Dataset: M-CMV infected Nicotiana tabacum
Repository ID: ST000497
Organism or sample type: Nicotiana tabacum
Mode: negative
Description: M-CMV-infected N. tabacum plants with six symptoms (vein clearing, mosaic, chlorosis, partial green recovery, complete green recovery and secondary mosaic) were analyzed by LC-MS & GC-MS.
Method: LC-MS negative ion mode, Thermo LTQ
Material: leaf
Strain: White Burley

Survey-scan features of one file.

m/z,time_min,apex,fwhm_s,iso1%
848.3,5.78,4.9e3,16,-
777.5,5.78,4.2e3,2,-
505.6,5.78,3.7e3,29,-
959.4,5.78,2.9e3,8,-
856.4,5.78,2.1e3,7,-
699.4,5.78,2.0e3,7,-
783.7,5.78,1.9e3,6,-
387.3,5.78,1.8e3,4,-
679.4,5.79,3.6e3,4,60
694.5,5.79,2.4e3,4,-
493.4,5.79,2.4e3,4,-
787.7,5.79,2.3e3,5,-
822.6,5.79,2.0e3,5,-
350.8,5.80,4.5e3,2,-
277.4,5.80,4.1e3,3,-
411.6,5.80,3.0e3,4,-
657.1,5.80,2.8e3,3,-
545.6,5.80,2.8e3,13,-
679.0,5.80,2.2e3,7,-
259.3,5.80,1.5e3,2,-
625.5,5.80,1.0e3,4,-
395.5,5.80,5.5e3,6,-
351.3,5.80,3.1e3,6,-
903.9,5.80,1.9e3,3,-
527.5,5.80,1.7e3,3,-
523.5,5.80,1.3e3,20,-
740.6,5.80,1.2e3,3,-
443.0,5.80,1.0e3,6,-
772.8,5.81,6.1e3,4,-
633.8,5.81,4.7e3,13,-
639.8,5.81,4.2e3,4,-
884.3,5.81,3.2e3,4,-
970.7,5.81,2.5e3,3,58
750.9,5.81,2.3e3,4,-
905.8,5.81,2.2e3,4,-
960.5,5.81,2.2e3,7,-
300.5,5.81,2.0e3,4,-
462.6,5.81,2.0e3,15,-
944.3,5.81,1.4e3,5,-
941.4,5.82,4.7e3,5,-
686.8,5.82,4.2e3,3,-
669.6,5.82,4.1e3,3,-
371.3,5.82,2.5e3,4,-
844.8,5.82,2.5e3,3,-
726.7,5.82,2.5e3,6,-
957.2,5.82,2.3e3,6,-
904.8,5.82,2.3e3,4,-
377.3,5.82,1.8e3,6,-
228.3,5.82,1.8e3,4,-
449.6,5.82,1.7e3,11,-
193.2,5.82,1.6e3,2,-
509.4,5.82,1.6e3,3,-
521.6,5.82,1.5e3,12,-
707.5,5.82,1.5e3,4,-
731.7,5.82,5.1e3,17,-
801.7,5.82,4.3e3,10,-
667.6,5.82,4.0e3,10,-
668.8,5.82,3.7e3,5,-
537.5,5.82,3.4e3,5,-
643.3,5.82,2.8e3,4,-
845.8,5.82,2.7e3,11,-
535.1,5.82,2.5e3,2,-
587.4,5.82,1.8e3,5,-
391.5,5.82,1.8e3,5,-
684.9,5.82,1.8e3,4,-
891.7,5.82,1.6e3,5,-
755.4,5.82,1.6e3,10,-
547.5,5.82,1.6e3,10,-
813.0,5.82,1.5e3,3,-
485.4,5.82,1.5e3,4,-
365.5,5.82,1.2e3,3,-
203.2,5.82,1.0e3,5,-
507.7,5.83,5.3e3,16,-
519.6,5.83,5.2e3,17,-
618.8,5.83,4.6e3,7,-
606.7,5.83,3.6e3,4,-
463.7,5.83,3.3e3,3,-
901.7,5.83,3.0e3,2,-
413.2,5.83,2.7e3,5,-
943.5,5.83,2.6e3,5,-
750.6,5.83,2.6e3,6,-
226.3,5.83,2.5e3,3,-
979.8,5.83,2.4e3,3,-
326.5,5.83,2.2e3,8,-
111.0,5.83,2.2e3,4,-
931.7,5.83,2.1e3,4,-
197.2,5.83,2.0e3,6,-
478.5,5.83,1.9e3,3,-
323.4,5.83,1.8e3,7,-
361.5,5.83,1.8e3,7,-
222.3,5.83,1.8e3,4,-
784.5,5.83,1.7e3,6,-
455.3,5.83,1.5e3,4,-
220.4,5.83,1.3e3,4,-
354.8,5.84,5.6e3,3,-
702.5,5.84,5.5e3,3,-
705.6,5.84,5.1e3,3,-
109.0,5.84,4.7e3,15,-
890.2,5.84,4.6e3,4,-
674.6,5.84,3.8e3,2,50
